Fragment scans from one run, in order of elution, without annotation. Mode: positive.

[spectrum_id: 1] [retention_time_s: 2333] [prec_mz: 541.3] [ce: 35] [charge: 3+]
736.9  100
491.7  11
510.0  9
525.9  5
680.2  4

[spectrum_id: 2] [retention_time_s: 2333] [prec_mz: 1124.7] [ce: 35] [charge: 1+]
1066.7  100
1065.7  98
1106.7  26
1105.8  22
995.6  8
994.7  7

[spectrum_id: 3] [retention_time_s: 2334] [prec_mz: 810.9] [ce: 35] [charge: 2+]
736.6  100
680.0  48
1164.6  19
788.1  15
722.7  14
737.5  10
1165.6  10
1221.6  9
665.8  8
793.6  8
1065.4  7
666.6  7
1222.6  6
994.5  4
801.6  4

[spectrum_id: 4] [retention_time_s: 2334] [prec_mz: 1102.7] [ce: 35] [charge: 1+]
665.3  100
666.3  99
1084.6  52
647.3  31
648.4  30
1044.6  26
485.4  22
486.4  21
1083.7  13
608.4  12
892.4  11
971.5  10
339.2  9
893.4  8
1043.6  8
487.2  8
746.3  7
607.2  7
834.4  5
598.1  5
1074.6  5
891.4  4

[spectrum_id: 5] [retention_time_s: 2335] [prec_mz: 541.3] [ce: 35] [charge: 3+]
736.8  100
491.6  16
509.9  12
737.4  9
525.9  7
680.2  4

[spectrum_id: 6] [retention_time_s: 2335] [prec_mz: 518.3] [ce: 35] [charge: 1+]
184.1  100
500.4  53

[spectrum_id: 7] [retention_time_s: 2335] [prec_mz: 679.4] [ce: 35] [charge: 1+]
666.0  100
661.2  84
468.2  80
601.4  66
656.9  64
615.2  50
648.2  47
466.8  42
617.5  41
651.3  41
371.2  40
209.8  40
378.6  27
304.3  26
237.7  22
531.3  20
671.1  17
377.2  15
499.5  11
667.3  11
635.5  9

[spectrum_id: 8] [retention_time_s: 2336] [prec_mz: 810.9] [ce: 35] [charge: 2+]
736.6  100
680.1  47
1164.5  16
788.1  16
722.7  14
665.8  8
1165.6  8
1065.5  7
793.3  6
737.6  6
1221.5  6
666.6  5

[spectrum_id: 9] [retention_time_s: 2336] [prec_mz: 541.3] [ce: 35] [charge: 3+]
736.7  100
491.5  13
737.5  10
509.7  8
526.0  5

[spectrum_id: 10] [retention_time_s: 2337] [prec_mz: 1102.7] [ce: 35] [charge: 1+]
665.2  100
666.4  86
1084.7  39
647.4  32
485.3  23
1044.6  22
648.4  20
486.2  19
1083.5  16
892.4  11
893.5  8
607.3  8
608.3  7
339.2  7
504.3  6
1043.4  5
989.6  4
874.6  4
632.3  4
834.3  4
970.7  4
514.4  4

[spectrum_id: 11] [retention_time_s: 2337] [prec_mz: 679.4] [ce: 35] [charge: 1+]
647.1  100
670.5  68
665.8  55
548.4  34
611.2  25
581.5  24
633.5  22
644.4  22
661.5  21
353.1  21
494.4  18
524.2  17
660.7  15
439.6  15
451.1  13
466.9  9
652.6  9
531.3  8
567.6  7
482.1  6

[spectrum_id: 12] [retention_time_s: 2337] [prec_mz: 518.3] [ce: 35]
184.1  100
500.5  60

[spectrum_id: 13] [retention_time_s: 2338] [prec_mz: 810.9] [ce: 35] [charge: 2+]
736.4  100
680.0  89
737.0  86
788.2  31
1164.6  31
722.6  23
1165.5  16
1065.5  15
793.2  13
665.9  12
1066.5  10
727.7  9
1221.6  9
666.5  8
1222.6  8
994.5  8
801.8  7
681.0  7
308.3  6
794.1  5
538.1  5
789.1  5

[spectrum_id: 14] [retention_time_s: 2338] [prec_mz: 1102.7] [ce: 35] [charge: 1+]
665.3  100
666.4  82
1084.7  36
647.4  35
485.3  29
1044.5  25
648.5  23
1083.8  20
486.3  20
892.4  18
607.3  15
608.3  9
1043.5  8
339.1  8
893.3  7
989.4  6
1074.6  6
487.2  5
357.1  4
536.2  4
875.4  4
891.3  4

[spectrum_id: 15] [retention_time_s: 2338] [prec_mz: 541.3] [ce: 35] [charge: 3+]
736.8  100
491.6  10
509.9  9
680.3  5
525.9  5

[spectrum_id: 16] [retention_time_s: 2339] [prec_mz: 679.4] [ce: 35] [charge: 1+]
665.8  100
661.0  47
567.3  44
566.3  36
618.3  23
568.5  17
581.5  15
647.6  15
456.4  13
573.7  13
597.3  12
326.4  12
547.7  8
265.2  8
472.1  8
213.2  5
390.0  5
363.2  5

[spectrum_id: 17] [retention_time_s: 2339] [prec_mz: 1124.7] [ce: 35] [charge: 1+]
1066.6  100
1065.6  52
1106.7  25
1105.7  13
995.7  5
994.8  5

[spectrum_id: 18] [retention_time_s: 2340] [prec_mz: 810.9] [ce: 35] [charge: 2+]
736.4  100
737.0  82
680.1  77
788.1  32
1164.6  31
722.7  18
666.0  15
793.3  14
1165.6  13
1065.5  12
727.6  10
1221.6  9
680.9  9
1222.7  8
801.7  6
1066.5  6
789.1  4
728.5  4
794.0  4

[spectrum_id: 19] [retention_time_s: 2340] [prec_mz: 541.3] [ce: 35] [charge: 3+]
736.8  100
491.5  12
509.9  10
525.9  7
680.2  5
498.1  5
737.5  5

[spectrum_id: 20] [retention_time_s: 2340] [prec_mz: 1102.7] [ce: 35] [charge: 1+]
666.4  100
665.3  83
1084.7  35
647.3  33
1044.4  32
648.3  30
486.3  22
485.3  19
607.4  15
1084.1  13
608.4  11
891.9  8
339.0  8
892.5  7
893.5  7
971.5  6
834.9  5
487.4  5
505.3  5

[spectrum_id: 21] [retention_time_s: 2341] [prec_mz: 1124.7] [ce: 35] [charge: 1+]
1066.6  100
1065.6  64
1106.6  25
1105.6  14
995.7  6
994.7  5
1038.6  4

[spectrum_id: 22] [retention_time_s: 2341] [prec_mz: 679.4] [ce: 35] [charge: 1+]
570.9  100
379.1  94
625.2  48
567.5  46
418.0  43
350.7  40
289.4  36
608.5  36
461.4  36
436.3  27
566.2  22
660.9  17
643.0  17
632.8  16
240.0  14
435.0  13
225.1  12
221.0  11

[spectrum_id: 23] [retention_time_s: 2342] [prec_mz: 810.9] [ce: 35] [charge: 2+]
736.3  100
737.0  88
680.0  81
1164.5  35
788.1  29
665.8  17
793.1  16
1165.6  16
666.6  13
1221.6  12
1065.6  10
723.1  10
722.4  10
801.6  7
680.9  7
1222.7  7
994.5  6
728.1  6
793.9  5
1066.5  5
456.3  4
671.5  4

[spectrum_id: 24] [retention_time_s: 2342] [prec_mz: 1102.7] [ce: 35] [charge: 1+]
665.3  100
666.4  49
647.3  29
1084.5  24
485.3  23
1083.5  17
648.3  16
486.3  15
1043.4  13
1044.4  10
607.3  10
892.4  10
891.5  8
339.3  7
971.6  5
504.4  4

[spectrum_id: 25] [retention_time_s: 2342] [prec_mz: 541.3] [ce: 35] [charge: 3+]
736.8  100
491.5  13
509.9  8
525.9  5

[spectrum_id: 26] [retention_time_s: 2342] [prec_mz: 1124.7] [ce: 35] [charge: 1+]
1066.7  100
1065.6  96
1106.7  26
1105.7  24
994.6  8
995.6  6
1038.7  5

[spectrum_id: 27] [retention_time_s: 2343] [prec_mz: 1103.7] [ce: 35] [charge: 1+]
666.3  100
667.3  84
1085.8  51
665.2  39
648.3  30
486.4  29
649.3  22
1045.6  21
485.3  17
487.3  15
1044.7  14
1085.1  13
608.3  12
893.5  11
647.2  11
990.5  10
894.5  9
609.3  9
747.4  7
1075.7  7
892.5  7
599.5  6

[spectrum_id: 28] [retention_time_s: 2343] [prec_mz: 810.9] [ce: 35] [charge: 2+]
736.3  100
737.1  86
680.1  71
788.2  29
1164.6  23
722.6  22
666.1  17
1165.6  14
793.1  13
1221.7  12
1065.5  10
727.7  10
681.0  9
801.9  8
1066.5  7
1222.7  7
994.5  7
793.9  5
789.0  4

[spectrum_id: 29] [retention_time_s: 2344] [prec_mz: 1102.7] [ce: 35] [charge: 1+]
665.4  100
666.3  66
1084.7  37
647.3  29
486.3  24
485.4  22
648.4  21
1083.6  19
1044.5  19
892.4  10
607.4  9
1043.5  9
339.2  7
504.5  7
487.4  6
608.3  6
971.6  6
891.4  6
746.4  5
632.4  5
1074.5  4

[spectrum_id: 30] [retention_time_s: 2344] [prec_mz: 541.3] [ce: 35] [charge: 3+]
736.9  100
491.6  12
509.9  10
680.3  6
526.0  5

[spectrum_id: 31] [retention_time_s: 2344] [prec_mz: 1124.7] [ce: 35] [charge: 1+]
1066.6  100
1065.7  49
1106.7  24
1105.6  10
995.7  6
994.6  4
1096.7  4

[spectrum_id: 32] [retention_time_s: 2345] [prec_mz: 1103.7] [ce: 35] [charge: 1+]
666.3  100
667.4  89
1085.7  67
665.2  57
648.4  35
486.3  28
649.4  27
1045.6  25
485.3  23
647.3  17
487.3  15
894.4  13
893.4  12
1044.8  11
1084.6  10
340.3  10
339.4  9
608.4  9
875.4  7
488.3  7
892.4  7
607.3  7

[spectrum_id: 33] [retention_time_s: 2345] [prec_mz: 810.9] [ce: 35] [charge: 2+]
736.6  100
680.0  48
788.1  25
1164.6  17
666.1  15
737.5  10
1065.5  9
1165.5  8
793.8  7
1221.6  7
722.4  6
681.0  6
1222.7  6
723.0  5
801.8  4

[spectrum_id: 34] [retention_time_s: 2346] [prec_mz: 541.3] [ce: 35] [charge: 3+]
736.9  100
491.5  9
509.9  9
680.2  6
526.1  5

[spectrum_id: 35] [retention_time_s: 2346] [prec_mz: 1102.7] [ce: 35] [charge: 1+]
666.3  100
665.3  98
1084.7  43
647.4  34
485.4  29
1044.5  28
648.4  25
486.4  25
1083.8  15
607.4  12
339.3  11
892.4  10
608.3  10
1043.5  8
893.4  8
487.4  6
971.5  6
504.4  5
372.1  5
891.4  5
1074.7  5
746.3  5

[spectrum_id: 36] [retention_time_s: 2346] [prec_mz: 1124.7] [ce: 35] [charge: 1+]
1066.6  100
1065.7  88
1106.7  22
1105.7  19
994.6  7
995.7  7

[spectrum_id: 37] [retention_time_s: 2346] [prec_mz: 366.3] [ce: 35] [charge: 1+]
307.4  100

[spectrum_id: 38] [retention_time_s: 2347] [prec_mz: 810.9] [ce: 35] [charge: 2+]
736.6  100
679.9  29
680.5  26
1164.5  18
666.1  14
1165.7  12
737.5  12
787.9  10
788.6  9
1221.6  9
722.3  8
1065.5  8
723.1  7
793.2  7
727.6  6
801.8  5
994.5  5
793.9  5

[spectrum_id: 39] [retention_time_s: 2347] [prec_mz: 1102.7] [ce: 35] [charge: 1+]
665.3  100
666.4  79
1084.7  33
647.4  31
648.4  25
485.3  22
1044.5  19
486.2  18
1083.7  14
892.4  11
1043.6  11
607.3  10
339.2  8
608.5  8
487.3  7
893.4  7
971.6  6
989.5  6
891.6  6
632.3  5
970.5  5
746.4  5

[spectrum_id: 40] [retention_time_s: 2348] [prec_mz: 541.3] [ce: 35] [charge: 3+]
736.7  100
491.5  16
509.9  12
737.4  11
526.1  5
498.0  4
680.4  4

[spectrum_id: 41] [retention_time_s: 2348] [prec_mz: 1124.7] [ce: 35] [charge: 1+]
1065.7  100
1066.6  89
1106.7  27
1105.7  20
995.6  7
994.6  7

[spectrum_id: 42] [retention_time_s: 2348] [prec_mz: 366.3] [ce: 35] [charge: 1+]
307.3  100

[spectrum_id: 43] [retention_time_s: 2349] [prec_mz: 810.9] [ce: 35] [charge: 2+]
736.6  100
680.1  50
1164.5  15
666.1  13
737.4  13
722.5  11
787.8  10
788.6  9
1221.6  9
1165.5  9
1065.5  8
793.1  7
723.3  6
727.6  5
1222.6  4

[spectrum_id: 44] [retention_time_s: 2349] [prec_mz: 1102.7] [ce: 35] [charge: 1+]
666.3  100
665.3  91
1084.6  42
648.4  35
1044.4  32
647.3  24
486.4  23
485.3  23
892.6  16
339.2  11
746.0  9
608.4  9
607.2  9
971.4  8
893.4  8
1083.9  8
487.3  7
1043.3  6
712.6  6
891.6  6
599.2  5
340.3  5

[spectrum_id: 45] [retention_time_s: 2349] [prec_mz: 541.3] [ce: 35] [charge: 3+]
736.7  100
491.5  12
509.8  11
525.7  7
680.2  6
737.4  4
498.1  4

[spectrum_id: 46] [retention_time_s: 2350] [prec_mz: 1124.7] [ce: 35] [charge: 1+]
1066.6  100
1065.7  65
1106.6  26
1105.6  15
995.6  7
994.5  5
1096.7  4

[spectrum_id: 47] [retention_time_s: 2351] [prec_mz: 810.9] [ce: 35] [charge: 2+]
736.4  100
737.0  87
679.9  43
680.5  36
1164.6  34
788.1  27
722.6  21
666.1  21
793.3  16
1165.6  13
1221.6  11
728.1  9
1065.5  9
1222.6  8
801.8  8
788.9  6
1066.5  6
994.5  5
794.1  4

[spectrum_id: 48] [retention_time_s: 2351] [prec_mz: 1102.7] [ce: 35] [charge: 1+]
665.3  100
666.3  68
1084.6  35
485.4  27
647.3  25
1083.6  20
648.3  18
1044.5  18
486.3  15
1043.5  13
892.4  11
607.3  11
891.5  9
339.2  8
504.4  6
989.5  5
487.3  5
372.3  4
608.4  4

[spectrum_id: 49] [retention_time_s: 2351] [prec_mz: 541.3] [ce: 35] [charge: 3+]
736.8  100
491.5  12
509.9  10
737.4  7
525.9  5

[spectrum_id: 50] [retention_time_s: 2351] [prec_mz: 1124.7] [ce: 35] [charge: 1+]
1066.7  100
1065.7  61
1106.7  24
1105.7  14
995.6  7
994.6  5

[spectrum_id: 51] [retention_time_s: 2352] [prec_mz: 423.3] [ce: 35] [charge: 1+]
357.3  100
387.4  33
369.4  30
259.4  28
405.3  27
339.3  26
261.3  23
279.3  20
329.4  13
241.3  10
345.3  9
145.1  9
243.3  8
185.1  8
273.2  8
351.2  7
275.3  7
321.3  7
277.3  6
327.4  6
173.2  6
313.2  6

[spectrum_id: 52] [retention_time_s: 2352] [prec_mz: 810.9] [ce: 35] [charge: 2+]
736.6  100
679.8  36
680.5  24
1164.6  20
788.1  20
666.0  14
1165.5  10
793.2  9
737.5  8
722.4  8
1065.5  7
1221.6  7
723.1  6
1222.6  4
727.9  4
1066.5  4

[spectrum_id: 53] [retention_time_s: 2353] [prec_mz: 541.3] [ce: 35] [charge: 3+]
736.8  100
491.5  16
525.7  9
737.4  9
509.8  8
680.2  6

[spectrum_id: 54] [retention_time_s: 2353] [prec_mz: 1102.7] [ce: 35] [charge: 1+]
665.3  100
666.3  57
647.3  33
1084.6  27
485.3  24
1083.6  19
648.4  17
486.3  16
1044.5  14
1043.4  12
607.2  10
891.6  10
970.4  8
339.3  8
892.4  8
971.5  5
745.4  5
608.4  5
504.3  5
514.4  4
632.3  4

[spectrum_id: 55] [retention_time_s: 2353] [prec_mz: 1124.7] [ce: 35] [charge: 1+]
1066.6  100
1065.6  61
1106.7  24
1105.7  14
995.6  7
994.6  5

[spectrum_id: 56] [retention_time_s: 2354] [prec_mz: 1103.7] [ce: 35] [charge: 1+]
666.4  100
667.3  95
1085.6  87
665.3  53
1045.4  34
648.3  21
649.3  19
487.2  18
486.3  17
647.4  14
893.5  11
485.4  9
608.4  8
972.6  8
894.5  8
339.4  6
1044.5  6
634.3  5
506.4  5
1075.6  5
835.3  5
892.6  5

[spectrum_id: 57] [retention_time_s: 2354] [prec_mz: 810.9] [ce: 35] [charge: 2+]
736.6  100
680.1  50
788.2  20
1164.5  16
722.6  13
666.0  13
737.5  11
1165.5  9
793.6  7
727.8  6
1065.5  6
1066.5  5
1221.5  5
994.6  5
681.0  5

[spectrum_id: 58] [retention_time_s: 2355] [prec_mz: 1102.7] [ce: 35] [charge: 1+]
665.3  100
666.4  40
647.3  32
1084.6  25
485.3  21
1083.5  18
648.4  15
486.3  14
1043.4  12
1044.5  11
892.4  10
607.4  9
891.5  7
339.2  7
504.2  5
514.2  4
970.4  4
608.4  4

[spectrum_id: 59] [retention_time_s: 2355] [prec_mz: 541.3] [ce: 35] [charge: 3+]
736.8  100
491.5  14
509.8  9
525.8  6

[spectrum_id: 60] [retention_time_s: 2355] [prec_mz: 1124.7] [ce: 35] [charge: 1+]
1066.7  100
1065.8  26
1106.7  26
995.6  7
1038.7  4
1105.8  4

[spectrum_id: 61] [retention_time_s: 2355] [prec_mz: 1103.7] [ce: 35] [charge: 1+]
666.3  100
667.4  95
1085.6  70
665.4  40
1045.5  37
649.4  27
893.4  24
486.5  24
648.4  24
485.4  18
647.3  16
487.4  14
972.6  13
608.3  9
609.3  8
875.5  8
990.4  8
892.0  8
894.4  8
1044.4  8
1075.6  7
391.6  7

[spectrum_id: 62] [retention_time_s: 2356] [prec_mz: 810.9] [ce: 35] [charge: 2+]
736.6  100
680.1  46
788.1  16
1164.6  15
722.6  10
1165.6  8
665.9  8
793.6  7
666.5  6
1065.5  6
737.5  6
1221.6  6
801.8  5
681.0  4
727.7  4

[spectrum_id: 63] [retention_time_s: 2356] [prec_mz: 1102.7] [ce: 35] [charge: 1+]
666.3  100
665.3  81
1084.6  52
1044.3  41
648.4  30
647.2  24
486.4  21
485.3  18
892.4  12
607.3  10
989.4  9
893.4  9
1083.7  9
339.2  9
971.3  8
487.3  8
608.3  7
874.8  5
745.4  5
876.3  5
505.4  4
504.3  4

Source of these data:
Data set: Comparison of leaf metabolites among spinach varieties 2
Repository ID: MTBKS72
